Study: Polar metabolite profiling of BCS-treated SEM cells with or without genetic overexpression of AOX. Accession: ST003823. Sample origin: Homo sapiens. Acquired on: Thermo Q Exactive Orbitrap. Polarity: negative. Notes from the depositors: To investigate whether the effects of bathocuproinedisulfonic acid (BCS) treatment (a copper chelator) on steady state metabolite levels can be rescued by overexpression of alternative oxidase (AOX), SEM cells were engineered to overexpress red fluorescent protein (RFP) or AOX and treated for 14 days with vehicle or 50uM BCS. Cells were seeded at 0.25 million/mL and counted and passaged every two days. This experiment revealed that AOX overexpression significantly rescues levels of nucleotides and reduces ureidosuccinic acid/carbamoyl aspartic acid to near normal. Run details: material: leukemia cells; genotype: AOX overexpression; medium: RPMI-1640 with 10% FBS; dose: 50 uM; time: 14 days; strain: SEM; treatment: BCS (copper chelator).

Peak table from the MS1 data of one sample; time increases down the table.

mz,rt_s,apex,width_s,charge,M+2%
179.000,172,4.9e5,8,-,-
135.002,172,1.5e5,60,-,-
132.012,172,1.1e5,8,-,-
149.009,172,1.0e5,14,-,-
154.087,172,8.8e4,27,-,-
194.006,172,6.8e4,15,-,-
72.009,172,6.6e4,8,-,-
468.953,174,9.7e5,44,-,-
500.920,174,1.1e5,42,1,-
178.984,174,4.5e5,29,-,-
484.926,174,1.6e5,30,-,-
102.002,174,1.4e5,11,-,-
222.970,174,1.4e5,28,-,-
123.008,174,1.0e5,11,-,-
84.009,174,9.3e4,11,-,-
115.003,174,8.9e4,11,-,-
541.050,174,7.7e4,25,1,-
249.170,174,7.0e4,20,-,-
241.119,174,6.2e4,11,-,-
194.011,175,9.6e5,87,-,-
149.994,175,3.0e5,68,-,-
449.969,175,2.9e5,56,-,-
148.987,175,2.7e5,11,-,-
105.019,175,2.7e5,99,-,-
98.025,175,1.4e5,42,-,-
131.035,175,1.1e5,27,-,-
183.102,175,7.9e4,14,-,-
260.028,177,4.5e5,25,-,-
100.040,177,3.3e5,11,-,-
76.970,177,2.4e5,69,-,-
179.054,177,1.6e5,5,-,-
116.035,177,1.2e5,17,-,-
159.066,177,1.1e5,45,-,-
113.061,177,8.5e4,6,-,-
196.007,177,8.5e4,11,-,-
133.087,177,8.2e4,20,-,-
236.105,177,8.0e4,8,-,-
234.158,177,6.0e4,6,-,-
136.990,177,6.0e4,12,-,-
93.019,177,5.8e4,11,-,-
122.007,179,7.0e5,50,-,-
179.991,179,4.0e5,91,-,-
190.054,179,2.2e5,26,-,-
714.927,179,1.5e5,33,-,-
577.123,179,1.2e5,21,-,-
178.051,179,1.1e5,9,-,-
151.001,179,1.0e5,11,-,-
143.035,179,8.7e4,6,-,-
159.102,179,8.6e4,6,-,-
112.987,179,8.1e4,12,-,-
192.012,179,8.0e4,24,-,-
254.067,179,6.7e4,21,-,-
123.902,179,6.3e4,14,-,-
239.129,179,5.7e4,8,-,-
483.262,179,5.5e4,3,-,-
353.049,180,7.0e5,12,1,-
136.994,180,1.3e6,59,1,-
442.932,180,3.5e5,25,1,-
533.991,180,3.2e5,28,1,8
87.009,180,2.2e5,29,-,-
96.970,180,1.4e5,98,-,-
742.954,180,1.3e5,26,-,-
440.954,180,1.2e5,37,-,-
170.991,180,1.1e5,20,-,-
154.015,180,9.9e4,29,-,-
130.017,180,9.8e4,42,-,-
133.017,180,9.3e4,17,-,-
590.958,180,8.3e4,5,-,-
147.986,180,7.8e4,21,-,-
100.985,180,7.8e4,24,-,-
173.018,180,7.5e4,17,-,-
261.031,180,7.5e4,5,-,-
96.999,180,6.7e4,45,-,-
258.921,180,5.7e4,11,-,-
178.985,182,4.4e5,20,-,-
407.001,182,4.1e5,24,-,-
368.965,182,1.8e5,17,-,-
150.997,182,1.3e5,29,-,-
129.030,182,9.3e4,68,-,-
262.974,182,8.1e4,35,-,-
151.998,182,8.1e4,35,-,-
169.984,182,8.1e4,9,-,-
218.984,182,6.4e4,11,-,-
220.147,182,5.8e4,6,-,-
148.023,183,2.2e5,80,-,-
199.982,183,2.0e5,18,-,-
123.008,183,1.1e5,11,-,-
522.852,183,1.0e5,16,1,-
146.025,183,7.7e4,15,-,-
763.566,183,7.6e4,6,-,-
397.947,184,6.0e5,24,-,-
415.007,185,2.0e5,18,-,-
346.980,185,1.0e5,12,-,-
89.027,185,9.2e4,45,-,-
408.004,185,8.5e4,26,-,-
173.082,185,8.2e4,14,-,-
399.943,185,7.8e4,22,-,-
93.001,185,7.2e4,6,-,-
298.003,185,6.4e4,14,-,-
490.880,186,9.2e5,45,-,-
122.033,186,1.4e5,20,-,-
81.046,186,1.3e5,35,-,-
127.076,186,7.4e4,9,-,-
130.017,186,7.2e4,12,-,-
227.129,186,6.5e4,9,-,-
145.123,186,6.3e4,12,-,-
221.155,186,5.6e4,8,-,-
371.017,187,8.1e4,22,-,-
492.876,188,2.2e5,27,-,-
236.105,188,8.3e4,6,-,-
239.129,188,6.5e4,6,-,-
257.049,188,6.2e4,9,-,-
117.021,188,5.7e4,6,-,-
179.054,189,1.9e5,11,-,-
491.883,189,1.8e5,29,-,-
521.991,189,1.7e5,17,-,-
366.351,189,1.2e5,3,-,-
149.041,189,1.2e5,17,-,-
111.020,189,6.9e4,14,-,-
93.019,189,5.8e4,11,-,-
446.906,190,5.8e4,21,-,-
256.046,191,4.1e5,24,-,-
148.987,191,2.8e5,14,-,-
127.003,191,1.1e5,23,-,-
115.003,191,8.6e4,6,-,-
452.967,191,7.9e4,12,-,-
219.968,191,7.7e4,9,-,-
243.160,191,7.3e4,11,-,-
153.992,192,2.8e5,9,-,-
480.890,192,1.6e5,21,1,-
166.040,192,8.5e4,45,-,-
378.987,193,1.1e6,21,-,-
447.036,193,6.2e4,6,-,-
147.030,194,2.5e5,108,-,-
287.997,194,2.0e5,16,-,-
178.928,194,1.8e5,24,-,-
170.001,194,1.3e5,6,-,-
148.946,194,1.3e5,25,-,-
694.893,194,1.0e5,8,-,-
157.051,194,9.6e4,47,-,-
182.009,194,9.1e4,8,-,-
117.056,194,8.6e4,17,-,-
230.986,194,6.5e4,6,-,-
186.113,195,4.1e5,27,-,-
128.035,195,2.6e5,103,-,-
151.000,195,1.4e5,15,-,-
171.013,195,1.3e5,9,-,-
672.909,195,1.2e5,19,-,-
136.040,195,1.1e5,32,-,-
149.044,195,7.0e4,6,-,-
127.040,195,6.2e4,6,-,-
411.004,196,6.5e4,10,-,-
167.994,197,8.5e5,15,-,-
290.979,197,6.4e5,18,-,-
382.973,197,6.2e5,25,-,-
238.072,197,2.8e5,16,-,-
101.061,197,2.7e5,24,-,-
413.959,197,2.6e5,16,-,-
143.071,197,1.7e5,16,-,-
212.973,197,1.6e5,15,-,-
93.001,197,9.5e4,8,-,-
277.975,197,6.1e4,12,-,-
106.995,197,6.0e4,6,-,-
504.913,198,6.1e4,4,-,-
133.994,198,3.2e5,75,-,-
76.970,198,2.4e5,33,-,-
379.991,198,2.1e5,22,-,-
165.997,198,2.0e5,63,-,-
88.004,198,1.9e5,50,-,-
95.980,198,1.5e5,96,-,-
908.839,198,1.4e5,19,-,-
404.929,198,1.4e5,19,-,-
106.736,198,1.4e5,7,-,-
348.978,198,1.2e5,24,-,-
126.987,198,8.8e4,7,-,-
248.080,198,8.3e4,12,-,-
323.983,198,8.2e4,4,-,-
297.243,198,6.0e4,5,-,-
301.994,198,5.9e4,6,-,-
673.914,198,5.9e4,9,-,-
179.000,200,4.2e5,13,-,-
383.966,200,3.6e5,20,-,-
204.981,200,2.9e5,15,-,-
462.900,200,2.6e5,34,-,-
584.908,200,1.8e5,7,-,-
888.855,200,1.2e5,9,-,-
151.998,200,1.2e5,7,-,-
135.030,201,6.0e5,102,-,-
195.003,201,5.3e5,85,-,-
204.976,201,1.4e5,10,-,-
159.066,201,1.2e5,12,-,-
135.971,201,1.1e5,18,-,-
321.974,201,8.3e4,7,-,-
574.918,201,7.2e4,7,-,-
458.856,202,9.7e4,22,-,-
89.024,203,9.2e5,49,-,-
216.933,203,5.4e5,36,-,-
260.922,203,5.4e5,34,-,-
161.009,203,3.9e5,12,-,-
71.014,203,2.3e5,24,-,-
122.024,203,1.3e5,9,-,-
163.985,203,1.3e5,6,-,-
155.071,203,1.2e5,6,-,-
125.996,203,1.2e5,9,-,-
275.013,203,1.0e5,4,-,-
398.995,203,9.5e4,19,-,-
291.982,203,8.8e4,18,-,-
522.853,203,8.3e4,4,-,-
370.929,203,6.9e4,15,-,-
279.233,203,6.8e4,6,-,-
458.842,204,1.2e5,22,-,-
458.963,204,1.0e5,19,-,-
552.934,204,3.8e5,10,1,18
392.986,204,2.6e5,33,-,-
74.991,204,2.2e5,10,-,-
164.035,204,1.1e5,10,-,-
136.990,204,9.7e4,9,-,-
426.843,205,1.1e5,7,-,-
886.857,206,3.4e5,19,-,-
154.014,206,2.3e5,15,-,-
154.994,206,1.9e5,7,-,-
212.002,206,8.3e4,7,-,-
244.026,206,7.0e4,3,-,-
135.986,207,1.2e6,16,-,-
220.018,207,4.4e5,25,-,-
379.007,207,2.5e5,25,-,-
94.996,207,2.0e5,16,-,-
207.995,207,1.5e5,50,-,-
149.009,207,1.1e5,6,-,-
133.017,207,1.0e5,6,-,-
298.047,207,8.2e4,11,-,-
265.147,207,7.8e4,7,-,-
461.907,208,6.4e5,40,-,-
448.920,208,2.8e5,21,-,-
184.969,209,3.0e5,13,-,-
113.960,209,2.0e5,12,-,-
145.050,209,1.7e5,19,-,-
458.976,210,1.2e5,25,-,-
876.868,210,5.3e5,16,1,34
87.045,210,4.5e5,108,-,-
856.884,210,4.5e5,21,-,-
205.160,210,1.4e5,15,-,-
341.956,210,8.0e4,13,-,-
96.977,210,7.4e4,6,-,-
296.955,210,7.3e4,4,-,-
426.913,212,9.1e5,18,-,-
398.002,212,3.7e5,27,-,-
180.996,212,2.2e5,12,-,-
167.958,212,1.9e5,12,-,-
294.968,212,1.2e5,6,-,-
157.962,212,1.1e5,12,-,-
269.248,212,9.6e4,4,-,-
262.961,212,9.1e4,9,-,-
520.962,213,3.1e5,13,-,-
152.971,213,1.3e6,38,-,-
122.007,213,6.1e5,27,-,-
150.986,213,5.8e5,27,-,-
106.996,213,3.4e5,12,-,-
426.700,213,3.3e5,6,-,-
141.955,213,3.3e5,24,-,-
149.993,213,2.5e5,6,-,-
109.987,213,1.8e5,13,-,-
97.983,213,1.3e5,6,-,-
131.035,213,1.0e5,7,-,-
263.954,213,9.6e4,4,-,-
426.890,214,7.0e5,28,-,-
248.973,214,6.4e5,91,-,-
855.890,214,5.8e5,19,-,-
153.988,214,4.2e5,16,-,-
184.952,214,4.1e5,16,-,-
152.982,214,3.9e5,15,-,-
85.029,214,3.1e5,36,-,-
165.019,214,2.6e5,111,-,-
108.975,214,2.3e5,13,-,-
151.963,216,9.9e5,34,-,-
367.970,216,8.4e5,25,-,-
153.006,216,7.4e5,27,-,-
190.970,216,4.2e5,7,-,-
144.959,216,3.9e5,7,-,-
384.943,216,3.6e5,13,-,-
295.963,216,2.8e5,11,-,-
223.028,216,2.6e5,3,-,-
166.985,216,2.3e5,10,-,-
80.980,216,2.3e5,7,-,-
414.919,216,1.7e5,21,-,-
188.952,216,1.5e5,12,-,-
430.929,217,1.0e6,38,1,-
427.172,217,3.0e5,7,-,-
293.952,217,4.3e5,9,-,-
187.960,217,4.1e5,19,-,-
302.966,217,2.7e5,21,-,-
151.993,217,2.5e5,72,-,-
291.949,217,2.3e5,9,-,-
169.008,217,1.7e5,15,-,-
426.877,219,8.9e5,20,-,-
268.046,219,1.1e6,31,-,-
114.968,219,1.1e6,40,-,-
293.967,219,1.1e6,42,-,-
120.009,219,4.5e5,72,-,-
106.736,219,3.6e5,24,-,-
101.024,220,1.0e6,12,-,-
99.009,220,8.0e5,12,-,-
73.029,220,4.8e5,9,-,-
209.002,220,3.9e5,10,-,-
125.997,220,2.5e5,15,-,-
87.009,220,2.2e5,6,-,-
230.962,220,1.9e5,8,-,-
335.946,220,1.7e5,16,-,-
128.964,222,9.4e5,32,-,-
136.004,222,7.6e5,40,-,-
156.966,222,6.6e5,28,-,-
191.020,222,5.0e5,24,-,-
149.993,222,2.1e5,9,-,-
153.988,223,7.2e5,7,-,-
339.961,223,6.9e5,34,-,-
155.962,223,5.5e5,21,-,-
139.963,223,5.3e5,19,-,-
426.706,223,2.8e5,10,-,-
167.958,223,2.2e5,7,-,-
294.960,225,1.2e6,34,-,-
94.996,225,9.4e5,12,-,-
112.987,225,7.9e5,12,-,-
82.996,225,5.3e5,21,-,-
258.095,225,5.1e5,4,-,-
87.996,225,4.4e5,9,-,-
322.981,225,3.6e5,16,-,-
230.946,226,1.1e6,26,-,-
106.996,226,8.0e5,15,-,-
127.971,226,6.4e5,28,-,-
200.956,228,5.4e5,28,-,-
170.980,228,3.2e5,6,-,-
149.994,228,3.1e5,7,-,-
258.003,229,1.2e6,7,-,-
94.996,229,8.8e5,6,-,-
139.963,229,5.2e5,6,-,-
197.480,231,7.1e5,6,-,-
155.988,231,5.3e5,7,-,-
340.953,232,8.3e5,13,-,-
812.923,232,8.2e5,15,-,-
229.016,232,6.5e5,4,-,-
395.183,233,1.2e6,6,-,-
152.983,235,1.3e6,13,-,-
106.996,235,1.2e6,6,-,-
138.002,235,9.5e5,9,-,-
164.017,235,8.1e5,16,-,-
189.979,235,6.1e5,9,-,-
262.987,236,1.3e6,12,-,-
88.106,236,5.7e5,12,-,-
185.960,238,1.0e6,40,-,-
416.946,238,6.2e5,16,-,-
152.971,239,9.6e5,6,-,-
275.012,239,6.6e5,21,-,-
173.006,241,8.4e5,10,-,-
82.996,241,7.0e5,7,-,-
207.982,241,6.9e5,6,-,-
353.974,241,5.5e5,13,-,-
243.988,242,5.7e5,19,-,-
111.994,244,1.3e6,10,-,-
230.946,244,1.1e6,16,-,-
257.864,244,8.8e5,13,-,-
88.106,244,8.6e5,9,-,-
618.958,245,9.9e5,15,-,-
150.002,245,1.1e6,6,-,-
278.983,245,9.8e5,9,-,-
241.974,245,8.6e5,10,-,-
114.968,247,8.1e5,7,-,-
395.924,248,9.4e5,9,-,-
197.006,248,9.3e5,7,-,-
246.985,248,5.9e5,4,-,-
273.961,249,5.3e5,6,-,-
243.985,250,1.3e6,22,-,-
198.986,250,6.8e5,9,-,-
140.990,251,1.1e6,7,-,-
399.960,251,5.5e5,4,-,-
306.843,253,6.2e5,10,-,-
206.990,254,1.2e6,12,-,-
176.984,254,9.0e5,9,-,-
364.991,254,8.6e5,9,-,-
126.986,254,5.8e5,10,-,-
184.022,256,1.3e6,16,-,-
260.969,256,1.1e6,9,-,-
207.982,257,1.1e6,9,-,-
155.976,257,1.1e6,38,-,-
307.128,257,8.6e5,5,-,-
173.006,258,1.3e6,6,-,-
197.481,258,1.3e6,6,-,-
352.980,258,1.1e6,22,-,-
188.984,258,1.0e6,7,-,-
159.985,258,8.6e5,6,-,-
812.923,260,1.3e6,7,-,-
335.016,260,8.4e5,7,-,-
200.013,261,1.2e6,23,-,-
189.979,263,8.8e5,16,-,-
275.013,264,3.7e5,6,-,-
255.232,266,7.9e5,4,-,-
258.025,267,1.2e6,19,-,-
273.961,267,6.2e5,9,-,-
154.995,267,1.3e6,26,-,-
260.969,269,1.2e6,9,-,-
233.976,270,1.3e6,9,-,-
